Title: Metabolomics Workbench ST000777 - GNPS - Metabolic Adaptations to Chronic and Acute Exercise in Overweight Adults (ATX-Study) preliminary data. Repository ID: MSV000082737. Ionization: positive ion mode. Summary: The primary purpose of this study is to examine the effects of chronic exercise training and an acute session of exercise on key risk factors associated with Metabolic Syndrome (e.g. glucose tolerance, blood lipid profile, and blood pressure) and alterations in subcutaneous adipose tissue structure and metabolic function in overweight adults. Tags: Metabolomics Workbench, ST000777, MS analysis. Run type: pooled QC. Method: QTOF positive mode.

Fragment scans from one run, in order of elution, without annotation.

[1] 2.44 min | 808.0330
546.3528	100
808.0279	35
487.2771	28
547.3501	7

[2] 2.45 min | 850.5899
850.5883	100
546.3519	56
487.2846	15
465.2354	15
568.3380	3

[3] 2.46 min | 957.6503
957.6433	100
617.1814	72
616.1763	42
546.3599	35
547.3536	26
816.5251	21
674.2379	19
897.5968	19
675.2974	17
546.3363	10
675.2204	9
487.2840	8
104.1080	7
867.5751	6
816.0162	5
617.4703	5
562.3115	4
675.2462	4

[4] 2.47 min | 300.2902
283.1759	100
300.2937	74
177.1136	21
244.0792	20
283.2680	16
133.0942	11
133.0861	11
187.0029	11
188.0025	8
89.0591	8
88.1147	6
131.9374	4
129.0626	4
114.9547	4

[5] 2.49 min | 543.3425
543.3486	100
483.1952	18
395.1885	14
506.3471	9
395.1660	3

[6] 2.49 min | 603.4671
603.4658	100
321.2112	91
437.1966	28
542.2245	24
483.1844	18
323.2705	16
543.3192	7
488.2840	7
567.4076	5

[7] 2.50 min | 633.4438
633.4516	100
616.1847	11
498.1490	9
571.1899	7
616.1629	5
353.2050	4
489.2826	4
59.0626	4
571.1793	3
546.3517	2
560.1369	2
355.2195	2
572.2002	2
548.3611	1
497.1376	1
573.1780	1
556.1640	1
573.3014	1

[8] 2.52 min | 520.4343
503.4072	100
184.0736	60
459.2139	57
520.4302	34
503.3081	25
192.9520	19
467.3935	17
437.2441	16
240.1607	14
239.1609	14
279.2316	13
485.4060	12
459.2349	11
100.1156	10
104.1095	10
355.0730	8
341.2637	8
502.3480	7

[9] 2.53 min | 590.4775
555.4385	100
573.4521	92
243.2091	18
531.2485	15
291.2433	15
449.2483	13
59.0626	12
573.4160	11
537.4164	10
530.3240	10
530.2177	5
530.3997	5
519.4311	5

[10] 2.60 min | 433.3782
433.3763	100
360.2880	31
247.0539	3

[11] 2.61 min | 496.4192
184.0723	100
478.3332	59
479.4043	13
104.1094	8

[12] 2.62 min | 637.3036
637.3040	100
581.2477	40
525.1901	9
393.0898	5

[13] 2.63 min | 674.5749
674.5720	100
616.1724	14
614.4271	13
184.0768	12
614.1760	11
545.3137	9
100.1117	8
489.2578	5
267.1212	5
471.2367	5
639.4466	4
527.3165	3
283.2242	3
557.4579	2
323.1934	2
83.0837	2
545.2975	2
433.1900	1

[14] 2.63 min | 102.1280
102.1301	100
60.0473	35
60.0838	18

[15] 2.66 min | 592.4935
575.4664	100
557.4560	86
403.3566	15
539.4509	14
389.3437	11
475.3739	6
521.4380	6
385.3430	6
171.1030	5
532.2704	4

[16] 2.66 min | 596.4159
596.4208	100
403.3581	52
561.4813	28
543.4833	17
137.0589	13
543.3748	9
427.3668	6
468.3471	5
536.1793	3
449.3615	2

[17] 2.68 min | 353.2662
353.2660	100
84.0876	2

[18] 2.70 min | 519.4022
519.4059	100
239.1668	20
460.2482	5
239.1566	4
303.2281	3

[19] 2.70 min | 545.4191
545.4193	100
485.2310	11
369.1614	2
501.1612	1

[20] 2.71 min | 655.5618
655.5638	100
638.3061	30
582.2479	9
59.0639	8
619.4192	7
526.1761	3
581.2314	3
375.1778	2
319.1896	1

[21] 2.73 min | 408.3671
391.3481	100
391.2818	80
408.3637	65
149.0234	49
167.0310	5

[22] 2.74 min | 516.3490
516.3564	100
359.2126	14
277.2281	10
165.0885	6

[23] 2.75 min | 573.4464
573.4542	100
514.3013	17
555.4361	5
513.3399	2
453.1908	2

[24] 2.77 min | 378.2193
257.9695	100
256.9612	94
363.1980	64
182.0954	60
279.0952	28
257.9841	18
165.0730	14
318.0148	10
98.9807	6

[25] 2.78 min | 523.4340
506.4143	100
505.4403	50
523.4382	25
505.4063	25
488.4186	12
132.1361	6

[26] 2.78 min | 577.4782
577.4853	100
559.4746	27
478.2036	25
559.4648	17
148.9524	4

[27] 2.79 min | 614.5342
317.2718	100
281.2483	94
614.5293	51
597.5060	50
579.4977	33
263.2350	31
299.2532	24
245.2240	17
561.4730	17
597.4869	11
299.2689	9
419.3461	7
193.1592	6
137.0951	6
167.1485	5
121.1054	5
83.0871	5
149.1300	5

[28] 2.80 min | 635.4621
635.4673	100
355.2178	16
59.0644	1

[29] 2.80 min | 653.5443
653.5491	100
310.2799	19
59.0626	6

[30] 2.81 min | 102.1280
102.1301	100
60.0832	36
60.0478	35

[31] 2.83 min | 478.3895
478.3894	100
88.1149	44

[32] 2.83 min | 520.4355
503.4043	100
520.4390	66
184.0726	44
239.1644	13
223.1709	4

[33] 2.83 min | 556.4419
371.2306	100
225.0627	16
373.1082	14
357.0843	13
89.0611	9
556.4482	8
283.0553	8

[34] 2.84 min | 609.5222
489.3297	100
549.3281	49
522.3466	47
433.3752	38
185.0712	28
592.4820	13
433.3498	11

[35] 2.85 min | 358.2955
341.0966	100
358.2942	60
298.2752	10
165.0689	6
251.0607	6
167.0815	4

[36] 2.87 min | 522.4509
184.0742	100
522.4441	80
505.4159	53
504.3506	51
504.4163	33
505.4375	32
469.3816	19
487.4107	16
445.2731	15
102.1337	14
372.9842	14
451.4100	12
469.4046	11
175.1465	9
133.1020	8
504.3212	8
487.4384	6
104.1029	5

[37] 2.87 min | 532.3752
532.3809	100
473.2934	22
497.3232	2
473.2701	2

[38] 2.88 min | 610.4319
610.4299	100
417.3735	73
151.0751	32
557.3820	22
482.3769	14
355.0686	6
175.0752	4
593.4077	4
441.3750	3

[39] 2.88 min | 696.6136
696.6086	100
636.4695	31
581.5350	15
636.3488	11
100.1126	10
658.4611	4
355.2065	3
636.5179	1

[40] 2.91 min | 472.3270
472.3245	100
315.1796	11
165.0819	3
427.3215	2
59.0572	2

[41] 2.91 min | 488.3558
488.3561	100
471.3338	25
359.2206	12
445.2495	4
359.1853	4
445.2643	2
133.0855	2

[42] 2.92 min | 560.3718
560.3771	100
515.3438	10
357.0725	8
501.2918	7
403.2298	7

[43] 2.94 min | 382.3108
382.3110	100
365.2603	15
300.2410	13
217.9393	4

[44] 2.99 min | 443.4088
323.2273	100
309.2096	31
383.2524	31
383.2379	9
172.9445	4
172.9834	4
383.2895	4

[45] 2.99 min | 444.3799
427.3092	100
315.1798	74
324.2321	25
59.0615	15
57.0712	10
233.1960	6

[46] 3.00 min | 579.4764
561.4758	100
561.4971	75
525.4652	48
480.2297	46
97.1034	21
321.2818	13
59.0652	5

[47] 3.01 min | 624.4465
431.3880	100
624.4490	91
165.0891	24
607.4354	10
607.4143	7
564.2136	6

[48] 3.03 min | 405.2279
405.2266	100
241.0227	13
256.9680	5

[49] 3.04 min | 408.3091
408.3096	100
391.2812	61
149.0245	45
250.1792	28
266.1673	21
220.1700	13
221.1668	11
206.1499	9
406.3029	6
71.0902	5
167.0312	4
88.1124	3

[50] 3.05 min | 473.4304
413.2749	100
473.4276	100
315.1824	57
88.1137	32
178.1120	12

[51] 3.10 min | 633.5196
633.5168	100
59.0630	8
557.1694	7
616.1721	6
289.0878	5
538.2528	4
339.2497	3
615.4329	2
353.1983	1

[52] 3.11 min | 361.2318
361.2319	100
240.9862	38
301.0692	12
164.0796	4

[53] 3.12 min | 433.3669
433.3632	100
299.2523	8
373.2860	4
153.0566	3
367.2832	2

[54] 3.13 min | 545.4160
545.4198	100
321.2468	19
309.2138	7
485.2740	6

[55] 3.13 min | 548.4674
531.4618	100
279.2352	72
548.4661	51
488.2323	48
489.2790	36
95.0865	5

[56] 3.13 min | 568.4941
533.4536	100
551.4741	55
279.2354	28
497.4458	17
568.5005	12
497.4301	12
184.0704	7
116.0984	6
265.2167	4

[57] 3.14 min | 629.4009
629.3994	100
569.2411	22

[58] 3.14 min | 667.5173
667.5204	100
309.2111	26
323.2263	18
607.4954	17
383.2465	3
415.2714	2
365.2371	1

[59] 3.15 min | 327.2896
327.2886	100
98.9848	48
250.9994	34
174.9901	27
271.2580	10
215.0222	10
251.0453	7
153.0685	6
152.0575	5
233.0326	4
168.0583	3

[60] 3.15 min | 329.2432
329.2443	100
98.9854	53
174.9934	25
252.9965	15
251.0016	8
176.9909	6
80.9772	3
